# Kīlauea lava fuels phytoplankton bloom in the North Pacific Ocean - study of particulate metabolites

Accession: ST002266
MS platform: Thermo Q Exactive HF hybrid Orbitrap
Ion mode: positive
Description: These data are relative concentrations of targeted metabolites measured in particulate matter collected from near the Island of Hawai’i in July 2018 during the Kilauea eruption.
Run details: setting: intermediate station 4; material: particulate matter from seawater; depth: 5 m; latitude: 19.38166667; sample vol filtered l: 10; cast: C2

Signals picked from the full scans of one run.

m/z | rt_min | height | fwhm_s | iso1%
111.0206 | 11.24 | 3.7e5 | 3 | -
103.9559 | 11.24 | 2.2e5 | 69 | -
299.2581 | 11.24 | 6.6e4 | 6 | -
111.0205 | 11.25 | 7.9e5 | 2 | -
131.5336 | 11.25 | 5.8e5 | 18 | -
132.5313 | 11.25 | 2.3e5 | 8 | -
94.5461 | 11.25 | 2.1e5 | 10 | -
126.0055 | 11.25 | 9.8e4 | 3 | -
228.9331 | 11.25 | 7.1e4 | 5 | -
111.5222 | 11.25 | 6.9e4 | 6 | -
207.0176 | 11.25 | 4.0e4 | 42 | -
494.8118 | 11.25 | 3.9e4 | 4 | -
156.9907 | 11.25 | 1.8e5 | 6 | -
303.8837 | 11.25 | 1.1e5 | 4 | -
95.0496 | 11.26 | 9.6e4 | 6 | -
188.5634 | 11.27 | 1.6e5 | 4 | -
90.5074 | 11.27 | 4.2e4 | 6 | -
124.0414 | 11.29 | 7.5e4 | 5 | -
102.0917 | 11.29 | 8.8e4 | 7 | -
209.0768 | 11.29 | 6.6e4 | 21 | -
188.5634 | 11.31 | 1.2e5 | 2 | -
131.0350 | 11.31 | 3.6e4 | 5 | -
98.5125 | 11.32 | 2.9e5 | 106 | -
102.0917 | 11.32 | 8.7e4 | 12 | -
452.3947 | 11.32 | 5.0e4 | 4 | -
188.5633 | 11.33 | 1.2e5 | 2 | -
124.0415 | 11.33 | 7.5e4 | 7 | -
111.5216 | 11.35 | 3.9e4 | 3 | -
408.3685 | 11.36 | 1.0e5 | 4 | 26
391.3419 | 11.36 | 8.1e4 | 5 | 33
102.0428 | 11.36 | 4.4e4 | 9 | -
413.3239 | 11.37 | 5.3e4 | 5 | -
111.5221 | 11.37 | 4.4e4 | 2 | -
199.9880 | 11.38 | 6.4e5 | 13 | 5
303.8838 | 11.38 | 1.8e5 | 3 | -
156.9907 | 11.38 | 1.7e5 | 6 | -
535.8390 | 11.38 | 1.6e5 | 2 | -
188.5635 | 11.38 | 1.3e5 | 3 | -
181.0144 | 11.38 | 1.2e5 | 321 | -
364.3422 | 11.38 | 6.6e4 | 4 | -
369.2977 | 11.38 | 5.7e4 | 4 | -
141.9835 | 11.38 | 4.8e4 | 74 | -
183.0099 | 11.38 | 4.6e4 | 40 | -
111.0206 | 11.39 | 4.8e5 | 18 | -
95.0496 | 11.40 | 9.0e4 | 8 | -
201.0109 | 11.40 | 5.7e4 | 277 | -
111.5379 | 11.40 | 3.5e4 | 3 | -
188.5634 | 11.40 | 1.3e5 | 2 | -
222.6272 | 11.40 | 5.4e4 | 4 | -
113.0171 | 11.41 | 4.0e4 | 11 | -
143.0604 | 11.41 | 3.0e5 | 386 | -
403.2329 | 11.42 | 4.8e4 | 3 | -
327.3372 | 11.43 | 4.2e4 | 3 | -
188.5634 | 11.45 | 1.2e5 | 4 | -
222.6282 | 11.46 | 5.0e4 | 3 | -
369.1252 | 11.47 | 3.5e4 | 4 | -
111.5380 | 11.47 | 5.2e4 | 6 | -
199.9880 | 11.48 | 4.2e5 | 1 | 6
199.9880 | 11.50 | 4.0e5 | 3 | -
226.1458 | 11.50 | 1.0e5 | 3 | 26
222.6262 | 11.50 | 5.3e4 | 4 | -
102.0258 | 11.50 | 3.6e4 | 10 | -
246.6592 | 11.51 | 2.0e5 | 3 | 27
331.2843 | 11.51 | 1.5e5 | 3 | 22
313.2737 | 11.51 | 7.5e4 | 3 | -
415.2367 | 11.51 | 5.4e4 | 3 | -
218.1571 | 11.51 | 3.6e4 | 11 | -
123.0405 | 11.52 | 6.1e5 | 29 | 13
131.0351 | 11.52 | 4.2e4 | 10 | -
156.9907 | 11.53 | 1.2e5 | 10 | -
102.0917 | 11.53 | 8.5e4 | 2 | -
466.4104 | 11.54 | 3.6e4 | 4 | -
214.9862 | 11.55 | 5.6e4 | 32 | -
449.3839 | 11.55 | 4.7e4 | 5 | -
111.5221 | 11.55 | 4.5e4 | 8 | -
102.0424 | 11.55 | 4.7e4 | 4 | -
199.9880 | 11.57 | 4.1e5 | 2 | -
102.0917 | 11.57 | 8.4e4 | 4 | -
188.5634 | 11.58 | 1.3e5 | 7 | -
222.6275 | 11.58 | 4.9e4 | 4 | -
124.0414 | 11.58 | 7.8e4 | 5 | -
126.5422 | 11.58 | 6.0e4 | 13 | -
199.9880 | 11.59 | 4.0e5 | 1 | -
111.0205 | 11.61 | 3.8e5 | 5 | -
156.9906 | 11.62 | 1.2e5 | 4 | -
102.0258 | 11.62 | 3.6e4 | 5 | -
199.9880 | 11.63 | 4.2e5 | 3 | -
325.8801 | 11.63 | 8.5e4 | 271 | -
124.0413 | 11.63 | 7.6e4 | 3 | -
131.0350 | 11.63 | 4.6e4 | 6 | -
188.5634 | 11.64 | 1.5e5 | 5 | -
156.9906 | 11.64 | 1.1e5 | 1 | -
102.0917 | 11.64 | 8.2e4 | 2 | -
111.5380 | 11.64 | 3.8e4 | 6 | -
324.3261 | 11.64 | 6.3e4 | 3 | -
222.6267 | 11.64 | 5.4e4 | 10 | -
111.0206 | 11.66 | 3.6e5 | 5 | -
124.0413 | 11.66 | 7.7e4 | 3 | -
167.5484 | 11.66 | 5.8e4 | 13 | -
102.0917 | 11.67 | 8.7e4 | 5 | -
